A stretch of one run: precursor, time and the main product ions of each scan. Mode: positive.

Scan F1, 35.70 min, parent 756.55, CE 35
          MZ    Intensity
      331.18           17
      478.12           25
      494.16            8
      496.39           26
      500.37          100
      502.57            8
      573.59           10
      584.52           15
      600.73            6
      601.59           11
      609.23           25
      684.24            6
      703.11            6
      738.49           13

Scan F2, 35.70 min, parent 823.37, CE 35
          MZ    Intensity
      548.69            8
      553.59          100
      811.14            4

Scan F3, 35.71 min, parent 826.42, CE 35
          MZ    Intensity
      391.28           26
      409.20           46
      437.22           72
      455.13           64
      687.28           11
      715.07           64
      732.27           13
      732.88           65
      744.12           18
      745.21           23
      752.28           11
      773.08           12
      790.08           19
      791.05          100

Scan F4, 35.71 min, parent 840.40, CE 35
          MZ    Intensity
      405.31           21
      423.20           44
      441.41           46
      451.35           36
      469.10          100
      486.82           20
      584.12           22
      701.12           57
      711.15           13
      729.21           31
      746.82           63
      776.87           35
      794.49           33
      805.28           16

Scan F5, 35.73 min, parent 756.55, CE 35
          MZ    Intensity
      257.89            6
      355.30            6
      477.96           81
      478.58           38
      496.31          100
      500.39           94
      518.54            8
      573.41           30
      599.55           17
      601.46           68
      615.46            7
      653.37           12
      674.48           10
      742.04            9

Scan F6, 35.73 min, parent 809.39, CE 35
          MZ    Intensity
      387.26           18
      554.09           18
      583.42           18
      667.40           22
      680.37           63
      681.37           24
      697.29           13
      749.06           14
      756.53           15
      765.49           15
      780.36          100
      781.48           71
      791.47           81
      792.54           15

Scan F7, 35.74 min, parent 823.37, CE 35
          MZ    Intensity
      548.63           10
      553.48          100
      554.46            4
      810.41            2

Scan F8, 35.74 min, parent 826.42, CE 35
          MZ    Intensity
      391.39           19
      437.19           91
      455.13          100
      553.27           22
      687.16           24
      715.09           46
      732.69           73
      743.33           27
      745.37           32
      752.71           31
      773.05           22
      790.42           28
      791.22           53
      794.60           33

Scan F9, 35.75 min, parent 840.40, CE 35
          MZ    Intensity
      423.19           41
      441.39           29
      451.22           24
      469.24          100
      486.98           16
      584.29           26
      614.37           20
      701.16           66
      729.09           29
      746.48           25
      747.17           26
      777.07           19
      794.40           27
      805.06           14

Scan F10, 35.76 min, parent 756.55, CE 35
          MZ    Intensity
      280.92           21
      443.41            8
      478.47           48
      496.32           54
      500.43          100
      505.16            8
      518.71           27
      573.71            6
      594.26            6
      599.60           10
      600.30           89
      601.55           23
      656.86            5
      710.10            4

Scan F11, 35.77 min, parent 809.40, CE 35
          MZ    Intensity
      539.19            9
      550.25           10
      553.28           11
      569.32           14
      667.30           40
      680.28           44
      681.34           17
      697.37           10
      698.39           23
      735.55           17
      780.34          100
      781.47           19
      790.36           23
      791.36           48

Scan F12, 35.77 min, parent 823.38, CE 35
          MZ    Intensity
      391.72            2
      548.29            3
      553.36          100
      554.14            7
      635.79            2
      701.30            2
      811.62            3

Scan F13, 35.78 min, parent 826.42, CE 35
          MZ    Intensity
      409.35           19
      437.13          100
      453.31           24
      455.25           99
      554.08           33
      682.07           44
      695.86           28
      715.06           54
      732.82           53
      733.43           19
      745.03           52
      752.34           59
      773.12           25
      790.68           33

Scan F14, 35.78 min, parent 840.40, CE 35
          MZ    Intensity
      423.19           41
      441.12           36
      451.33           41
      469.15          100
      522.14           22
      584.13           48
      701.18           87
      728.69           29
      729.33           23
      746.75           51
      766.42           22
      776.70           41
      794.44           94
      805.12           31

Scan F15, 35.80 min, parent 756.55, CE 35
          MZ    Intensity
      478.39           14
      491.09            8
      496.38          100
      500.23           31
      573.25           41
      594.31            9
      601.63           11
      609.35           92

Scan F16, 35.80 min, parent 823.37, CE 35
          MZ    Intensity
      548.45            3
      553.55          100

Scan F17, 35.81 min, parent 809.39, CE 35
          MZ    Intensity
      535.12           16
      667.49           21
      668.69           18
      678.76           26
      680.25           34
      697.38           19
      735.51           20
      756.27           24
      764.39           20
      766.26           15
      780.38          100
      781.54           42
      790.29           17
      791.21           40

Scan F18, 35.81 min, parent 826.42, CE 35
          MZ    Intensity
      409.24           64
      437.26           97
      455.28           77
      714.65           49
      715.33           46
      733.25           66
      743.34           21
      744.61           38
      745.35           32
      752.51           55
      772.94           40
      785.68           32
      790.98           59
      808.67          100

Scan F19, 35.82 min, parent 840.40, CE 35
          MZ    Intensity
      411.31           25
      413.30           39
      423.28           62
      425.18           26
      441.31           47
      451.02           29
      469.19           80
      478.27           27
      557.36           30
      584.46           35
      701.19           65
      728.88           31
      777.01           56
      794.28          100

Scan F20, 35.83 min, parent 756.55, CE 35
          MZ    Intensity
      336.40           26
      477.50           34
      478.35           56
      496.43           79
      500.29          100
      518.24           40
      594.41           29
      599.31           22
      600.83           49
      614.58           15
      681.91           26
      709.28           18
      720.14           15
      738.67           35

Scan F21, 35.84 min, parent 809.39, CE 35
          MZ    Intensity
      396.09           17
      553.74           16
      659.26           14
      667.41           26
      680.43           28
      681.32           11
      697.64           21
      721.48           12
      756.40           15
      762.30           15
      780.34          100
      781.32           23
      790.36           24
      791.33           47

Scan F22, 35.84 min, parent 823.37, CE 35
          MZ    Intensity
      547.99            8
      548.91           18
      549.72            3
      553.52          100
      554.61            4
      639.40            3
      660.32            3
      682.96            4
      736.66            3
      738.33            3
      777.22            6
      802.69            3
      805.41            3
      811.12            3

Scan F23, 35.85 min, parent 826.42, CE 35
          MZ    Intensity
      437.42           42
      455.18           62
      542.06           32
      553.85           54
      682.44           29
      695.94           31
      729.43           42
      732.78           55
      743.40           56
      752.41           74
      785.34           34
      790.97          100
      808.34           47
      809.31           68

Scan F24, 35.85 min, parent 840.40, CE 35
          MZ    Intensity
      405.48           40
      423.19           32
      441.30           28
      451.46           29
      469.22           80
      478.28           38
      553.10           21
      584.20           62
      701.29           95
      711.58           21
      728.92           23
      747.02           51
      777.09           34
      794.35          100

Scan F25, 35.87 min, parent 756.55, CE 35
          MZ    Intensity
      308.05           14
      345.27           28
      478.21           40
      493.69           19
      496.27           44
      500.19          100
      526.93           23
      563.99           29
      573.71           33
      599.85           58
      600.57           21
      601.77           16
      609.15           18
      710.27           12

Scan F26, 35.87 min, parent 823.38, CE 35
          MZ    Intensity
      548.28            9
      549.16            7
      553.39          100
      554.19            8
      635.60            4
      755.72            2
      768.29            3
      801.89            3
      810.35            4
      811.13            4

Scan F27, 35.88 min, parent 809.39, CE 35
          MZ    Intensity
      497.69            8
      549.50            9
      661.23           10
      664.16            9
      667.38           14
      680.20           28
      681.26           13
      761.09           10
      780.45          100
      781.41           48
      786.86            7
      790.34           10
      791.40           33
      792.33           18

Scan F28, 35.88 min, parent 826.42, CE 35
          MZ    Intensity
      391.23           47
      409.15           25
      437.20           58
      455.09          100
      553.62           81
      696.76           26
      715.26           65
      733.26           54
      738.92           27
      744.61           78
      745.25           66
      752.18           35
      794.58           42
      811.49           26

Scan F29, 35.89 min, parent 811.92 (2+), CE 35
          MZ    Intensity
      667.06           17
      680.58           67
      681.46           13
      722.77            7
      723.50           15
      728.54            9
      736.65           33
      737.44          100
      788.82           30
      793.82            9
     1164.58            7
     1165.56           11
     1166.55           17
     1223.59            7

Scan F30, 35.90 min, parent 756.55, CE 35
          MZ    Intensity
      264.53            9
      408.10            6
      478.25           53
      495.74           11
      500.36          100
      560.46           16
      600.34           21
      615.38           28

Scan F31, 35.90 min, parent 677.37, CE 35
          MZ    Intensity
      234.09           13
      254.92           21
      342.56           18
      348.49           17
      381.17           17
      429.13           28
      473.04           12
      515.23           32
      524.05            7
      536.29           11
      632.49            8
      636.06           17
      659.29          100
      660.06           31

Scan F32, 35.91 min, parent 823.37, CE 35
          MZ    Intensity
      543.02            4
      548.22            7
      548.99           10
      553.54          100
      554.15            9
      609.22            3
      643.60            4
      680.37            6
      737.55            4
      747.05            4
      749.64            3
      773.20            3
      805.48            7
      814.05            5

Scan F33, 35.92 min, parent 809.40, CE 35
          MZ    Intensity
      396.20           13
      453.09           13
      497.35           17
      665.08           17
      667.37           37
      668.62           14
      678.86           17
      680.33           28
      697.46           20
      735.65           32
      780.34          100
      781.45           43
      790.40           14
      791.39           45

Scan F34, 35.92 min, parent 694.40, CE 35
          MZ    Intensity
      335.60           52
      336.69           34
      378.80           48
      429.27           54
      490.34           25
      497.25           72
      514.75           45
      550.74           42
      582.09           23
      596.46          100
      614.33           61
      659.02           30
      659.69           27
      676.64           37

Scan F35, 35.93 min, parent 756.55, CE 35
          MZ    Intensity
      308.13           20
      397.19           16
      458.88           23
      478.32           57
      491.17           22
      496.38          100
      500.27           90
      599.95           65
      600.64           39
      601.88           23
      613.27           20
      648.68           72
      702.62           37
      733.81           26

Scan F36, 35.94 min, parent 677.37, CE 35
          MZ    Intensity
      355.00           12
      489.36           91
      497.20           16
      547.24           17
      592.46           73
      615.06           46
      617.23          100
      619.89           13
      634.16           26
      641.28           69
      645.19           49
      649.41           32
      657.77           19

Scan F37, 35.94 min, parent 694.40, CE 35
          MZ    Intensity
      335.20           30
      352.94           33
      358.55           13
      497.37           26
      514.58           34
      515.39           20
      553.45           12
      572.01            8
      576.16           15
      596.42          100
      659.35           57
      670.46           31
      675.54            9
      676.54           34

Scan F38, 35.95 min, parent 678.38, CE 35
          MZ    Intensity
      399.25           17
      423.12           15
      467.21           15
      481.33           10
      484.15            5
      506.32           15
      570.38           28
      617.34           28
      634.34           25
      636.31           42
      642.60           38
      654.15           51
      660.37          100

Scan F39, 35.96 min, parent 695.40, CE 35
          MZ    Intensity
      365.87            7
      368.23            8
      415.41            8
      498.16            6
      515.13            6
      515.93           10
      548.83           12
      550.99            7
      553.80           17
      597.49          100
      659.25           10
      660.19           23
      664.17            7
      677.11           14

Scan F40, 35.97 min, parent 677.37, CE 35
          MZ    Intensity
      247.20           41
      275.21           13
      335.30           41
      337.54           41
      340.49           35
      341.28           24
      497.17           33
      514.95           15
      540.36           20
      574.23           59
      578.24           31
      649.38           23
      659.29           91
      668.88          100

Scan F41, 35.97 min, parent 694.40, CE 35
          MZ    Intensity
      335.18           31
      353.28           29
      374.80           10
      429.13           17
      497.23          100
      514.46           29
      522.26           12
      544.31           11
      572.52           13
      595.47           18
      596.45           41
      659.00           70
      676.24           68
      676.98           11

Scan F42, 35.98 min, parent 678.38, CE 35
          MZ    Intensity
      236.95           13
      384.03           34
      495.02           57
      548.96          100
      561.04           15
      580.41           19
      600.40           55
      602.62           24
      617.01           40
      619.41           45
      647.11           69
      659.75           57

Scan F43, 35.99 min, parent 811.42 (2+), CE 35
          MZ    Intensity
      666.47           19
      680.18           63
      680.83           17
      722.75           16
      728.05            9
      736.45           59
      737.11          100
      788.28           18
      788.89            8
      793.99           10
     1066.47            8
     1164.49           12
     1165.49           22
     1222.47           10

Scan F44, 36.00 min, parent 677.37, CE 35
          MZ    Intensity
      270.36           26
      285.25           68
      305.15           28
      333.12           29
      378.18           44
      455.14           35
      485.36           56
      604.64           45
      641.27           41
      647.00           33
      658.94          100

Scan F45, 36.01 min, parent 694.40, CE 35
          MZ    Intensity
      353.10           30
      429.21           10
      472.15            8
      497.21           50
      513.68           10
      514.74           15
      532.29            4
      596.37           49
      603.73           10
      638.14            5
      650.34            8
      659.29          100
      675.55           18
      676.73           30

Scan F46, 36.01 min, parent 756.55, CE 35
          MZ    Intensity
      348.26            8
      478.26           37
      492.58           12
      494.43            4
      496.27          100
      500.32           76
      518.43            8
      544.24            9
      568.23           15
      573.40           50
      599.02            9
      600.42           14
      615.22           17
      623.87           34

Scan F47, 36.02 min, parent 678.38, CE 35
          MZ    Intensity
      208.21           25
      344.61           40
      346.38           30
      401.39           66
      422.76           83
      440.04           47
      446.02           11
      466.38           29
      467.64           54
      485.15           76
      618.08           71
      660.39          100

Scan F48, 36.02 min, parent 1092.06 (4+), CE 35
          MZ    Intensity
      604.36           35
      749.12           34
      886.30          100
      906.36           40
      929.46           44
     1004.53           34
     1029.24           31
     1043.89           61
     1047.78           28
     1054.24           56
     1062.53           38
     1064.29           53
     1074.54           63
     1362.23           80

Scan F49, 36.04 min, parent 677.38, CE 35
          MZ    Intensity
      195.29           24
      209.19           18
      251.21           23
      304.54          100
      331.96           15
      466.22           32
      494.54           68
      515.59           37
      573.49           60
      574.26           31
      618.01           21
      621.38           23
      646.24           17
      658.08           36

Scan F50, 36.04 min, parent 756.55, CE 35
          MZ    Intensity
      478.27          100
      494.00           31
      494.89           10
      496.41           77
      500.52           60
      518.48           15
      573.59           11
      599.51           21
      600.23           81
      601.39           51
      608.95           19
      657.58           39
      727.32            9
      738.33           10

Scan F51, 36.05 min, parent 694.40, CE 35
          MZ    Intensity
      241.23            9
      352.71           20
      496.89           30
      497.50           21
      513.94           17
      514.66           44
      515.86           17
      522.41           15
      596.45          100
      614.54           18
      652.96           11
      658.48           12
      659.37           15
      676.32           23

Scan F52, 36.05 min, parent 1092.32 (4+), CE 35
          MZ    Intensity
      466.95           25
      734.33           39
      851.21           80
      962.26           78
     1026.41           56
     1074.74           64
     1075.70           44
     1280.50          100
     1657.34           95
     1707.66           69

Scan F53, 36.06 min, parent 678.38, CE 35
          MZ    Intensity
      265.02           61
      366.08           33
      411.29           31
      467.14           30
      515.03           19
      521.62           59
      633.12          100
      642.58           26
      646.20           78
      660.03           38

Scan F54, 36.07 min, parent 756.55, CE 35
          MZ    Intensity
      385.89           11
      397.20            8
      474.20            8
      478.34          100
      496.40           89
      500.53           61
      506.17           12
      518.49            4
      538.13           19
      573.27            9
      584.16           16
      601.50            3
      710.16            5
      711.21           15

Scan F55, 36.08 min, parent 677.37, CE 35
          MZ    Intensity
      347.35           15
      366.50           25
      375.65           47
      421.46           65
      473.10            9
      489.20           14
      506.20            9
      515.32           32
      548.33           22
      553.38          100
      607.28           60
      633.32           40
      645.33           17
      660.66           22

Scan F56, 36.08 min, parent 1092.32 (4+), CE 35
          MZ    Intensity
      388.65           17
      634.80          100
      709.58           27
      806.18           18
      846.53           14
      870.35           37
      944.35           56
      978.49           24
      979.93           21
     1032.61           18
     1060.38           25
     1062.69           97
     1063.50           51
     1074.51           18

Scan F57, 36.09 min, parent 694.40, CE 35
          MZ    Intensity
      312.08           22
      316.21           26
      317.55           12
      318.42           20
      343.46           32
      450.22           12
      498.43           16
      514.04           12
      578.57           15
      596.39          100
      609.21           15
      614.59           22
      659.37           21
      680.14           17

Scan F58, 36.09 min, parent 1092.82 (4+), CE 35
          MZ    Intensity
     1022.59           27
     1048.07           16
     1059.29          100
     1105.49           14
     1143.50           51
     1192.29           25
     1221.19           16
     1279.78           14
     1314.18           59
     1336.54           19
     1362.82           70
     1393.01           25
     1412.04           32
     1516.81           14

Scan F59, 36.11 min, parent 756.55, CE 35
          MZ    Intensity
      330.15           23
      478.17           59
      496.47           37
      500.45          100
      553.85           43
      600.42           31
      601.47           25
      609.25           28
      615.66           19
      679.65           17
      699.38           27
      709.81           20
      723.91           15
      738.57           30

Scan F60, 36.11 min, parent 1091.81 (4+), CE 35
          MZ    Intensity
      479.00           78
      513.79           26
      591.28          100
      600.27           18
      605.25           13
      688.56           44
      912.04           34
      922.34           40
      972.56           69
     1063.40           47
     1154.89           43
     1392.72           75
     1972.34           16

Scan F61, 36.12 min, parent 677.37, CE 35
          MZ    Intensity
      347.40            8
      411.31           34
      423.52           13
      465.10            5
      472.49           42
      522.52           15
      554.87            6
      627.19           29
      635.39           16
      659.66          100

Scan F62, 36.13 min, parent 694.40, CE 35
          MZ    Intensity
      246.35           15
      248.25           14
      300.45           13
      344.50           21
      366.47           17
      370.44           16
      483.12           16
      540.69           17
      553.48           36
      596.51          100
      625.05           13
      658.29           14
      662.16           32
      676.35           14

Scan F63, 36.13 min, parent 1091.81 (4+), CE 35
          MZ    Intensity
      610.58           19
      767.40           14
      769.03           23
      972.36           15
      999.13           88
     1016.99           38
     1024.06           29
     1055.82           24
     1063.39           13
     1075.03          100

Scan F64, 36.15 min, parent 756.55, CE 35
          MZ    Intensity
      469.22            9
      476.48           19
      478.42          100
      479.02           17
      495.79           57
      496.45           54
      500.22           52
      600.51           26
      614.71            6
      643.25           18
      682.43            6

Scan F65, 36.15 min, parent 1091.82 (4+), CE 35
          MZ    Intensity
      645.65           16
      655.61           17
      890.99           17
     1059.08          100
     1060.28           40
     1105.24           27
     1142.84           26
     1221.20           36
     1278.04           21
     1362.94           15
     1392.97           28
     1394.18           22
     1411.60           14
     1713.59           26

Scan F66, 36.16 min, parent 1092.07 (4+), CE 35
          MZ    Intensity
      353.51           14
      449.41           25
      469.34            3
      761.62           12
      787.25           14
      843.23           29
      857.84            9
      950.29            6
     1043.36           35
     1063.33            6
     1064.47            3
     1073.57          100
     1075.18           23

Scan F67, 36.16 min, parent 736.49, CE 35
          MZ    Intensity
      595.36          100

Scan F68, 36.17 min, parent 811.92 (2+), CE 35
          MZ    Intensity
      666.75           16
      679.81            7
      680.65           45
      681.41            8
      723.39           10
      737.16          100
      737.91           21
      788.93           19
      794.19            8
     1066.42            7
     1164.50            5
     1165.53           10
     1166.54           15
     1223.51            5

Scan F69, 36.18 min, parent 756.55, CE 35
          MZ    Intensity
      337.22           11
      476.97            8
      478.32          100
      496.58           42
      500.37           69
      518.32           35
      563.42           13
      599.30           22
      600.35           31
      601.59           36
      658.20            8
      684.53           16
      710.48           12
      739.60           18

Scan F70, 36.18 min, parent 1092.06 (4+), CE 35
          MZ    Intensity
      617.14           72
      661.93            7
      784.38           23
      919.31           13
     1046.73           22
     1047.81           48
     1048.73           60
     1059.05           30
     1074.44           23
     1075.26           16
     1192.02          100
     1405.52           19
     1565.88           26
     1658.62           10

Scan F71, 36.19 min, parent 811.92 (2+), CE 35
          MZ    Intensity
      666.30           11
      667.05           16
      680.53           67
      681.43           10
      723.53           20
      736.77           54
      737.51          100
      788.99           23
      793.78           10
     1067.57            7
     1164.53            7
     1165.48            8
     1166.53           18
     1223.53           10

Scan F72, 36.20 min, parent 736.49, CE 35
          MZ    Intensity
      595.34          100

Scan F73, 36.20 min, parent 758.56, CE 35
          MZ    Intensity
      479.48           25
      480.38           28
      573.46           51
      575.47           33
      584.34           30
      586.31           47
      590.41           63
      616.65           32
      617.55          100
      637.56           31
      681.38           34
      684.57           50
      712.54           37
      715.19           93

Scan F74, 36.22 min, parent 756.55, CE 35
          MZ    Intensity
      306.01           12
      478.34           72
      494.14           12
      496.52           92
      499.88           36
      500.50          100
      515.52           22
      573.48           27
      600.41           43
      601.57           15
      615.79            9
      628.43           22
      643.44           22
      720.49           13

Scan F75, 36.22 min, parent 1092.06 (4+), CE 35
          MZ    Intensity
      789.54           14
      863.20           12
      968.15           95
     1064.12           32
     1142.80          100
     1362.35           30

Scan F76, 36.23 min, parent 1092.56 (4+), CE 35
          MZ    Intensity
      427.30            8
      476.28           16
      669.63           10
      678.36           19
     1059.39          100
     1192.10           24
     1221.65           28
     1313.98           81
     1379.35           10
     1393.98            5
     1467.15           10
     1850.01            4
     1987.65            4
     1999.15            4

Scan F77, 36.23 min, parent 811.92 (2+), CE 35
          MZ    Intensity
      666.70           13
      679.99           19
      680.73           50
      681.43            9
      722.86           10
      723.58           13
      728.66            7
      736.63           32
      737.45          100
      788.97           32
      794.09           16
     1066.48            7
     1165.49            9
     1166.51           18

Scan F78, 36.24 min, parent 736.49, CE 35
          MZ    Intensity
      595.39          100

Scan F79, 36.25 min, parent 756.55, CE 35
          MZ    Intensity
      336.40            7
      429.43           10
      476.39            6
      478.39           36
      494.26            5
      496.21           32
      500.42          100
      517.97           17
      573.60           13
      581.31           12
      598.50            9
      601.47            5
      667.28            6
      734.83            9

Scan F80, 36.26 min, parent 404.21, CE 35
          MZ    Intensity
      386.94          100

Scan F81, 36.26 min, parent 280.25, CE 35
          MZ    Intensity
      118.19            6
      220.06            4
      244.00            3
      248.55           14
      249.17          100

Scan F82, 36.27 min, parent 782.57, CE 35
          MZ    Intensity
      317.36           65
      348.07           34
      380.52           28
      500.20           52
      502.84           50
      518.22          100
      522.32           31
      651.39           42
      652.55           31
      685.24           48
      708.46           75
      721.31           28
      722.71           51
      738.62           54

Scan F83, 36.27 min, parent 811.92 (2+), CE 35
          MZ    Intensity
      666.24            8
      667.03           13
      680.13           20
      680.91           40
      722.64            5
      723.47           16
      736.55           17
      737.40          100
      788.91           23
      794.03            9
     1164.64            6
     1165.67           11
     1166.59           12
     1223.57            5

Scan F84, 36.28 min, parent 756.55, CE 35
          MZ    Intensity
      478.38           35
      485.35            4
      496.09          100
      496.85           42
      500.36           56
      518.18           15
      573.49           10
      599.32           27
      600.59           30
      609.01           17
      615.75           13
      682.45           22
      725.69            9
      738.32            9

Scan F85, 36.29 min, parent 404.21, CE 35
          MZ    Intensity
      386.49           31
      387.10          100

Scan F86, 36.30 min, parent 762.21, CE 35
          MZ    Intensity
      265.88            6
      279.93            5
      308.08           36
      375.95          100
      431.00            7
      488.28            7
      561.14            5
      568.82            8
      687.51            5
      689.35            5
      696.24            5
      715.03            7
      716.08           11
      719.54            4

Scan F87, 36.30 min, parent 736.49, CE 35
          MZ    Intensity
      595.32          100

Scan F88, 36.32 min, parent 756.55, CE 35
          MZ    Intensity
      478.30           47
      496.35          100
      500.29           77
      520.32           10
      573.11           17
      581.40            6
      583.95           12
      600.50           40
      601.49           21
      615.40            5
      643.24            6
      685.16            5
      719.09            7
      737.39            6

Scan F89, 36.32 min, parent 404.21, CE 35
          MZ    Intensity
      281.05            5
      369.32            3
      386.52           32
      387.16          100

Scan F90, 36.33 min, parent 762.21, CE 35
          MZ    Intensity
      266.03            7
      280.05            3
      308.01           50
      375.35           19
      376.04          100
      417.47            3
      444.27            4
      505.43            3
      605.51            6
      608.47            3
      641.39            4
      706.25            5
      715.34            4
      716.31            5

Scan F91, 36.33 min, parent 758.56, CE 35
          MZ    Intensity
      326.91           14
      390.12           15
      409.51           17
      455.24           35
      458.77           25
      502.42           66
      573.49           36
      581.98           22
      609.62           85
      611.36           24
      617.29          100
      637.11           21
      646.32           16
      740.04           33

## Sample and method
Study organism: Spinacia oleracea
Instrument: LTQ-FT (Thermo Fisher Scientific)
Sample: tissue: leaf; organism: Spinacia oleracea; cultivar: Wasesaradaakari
Dataset: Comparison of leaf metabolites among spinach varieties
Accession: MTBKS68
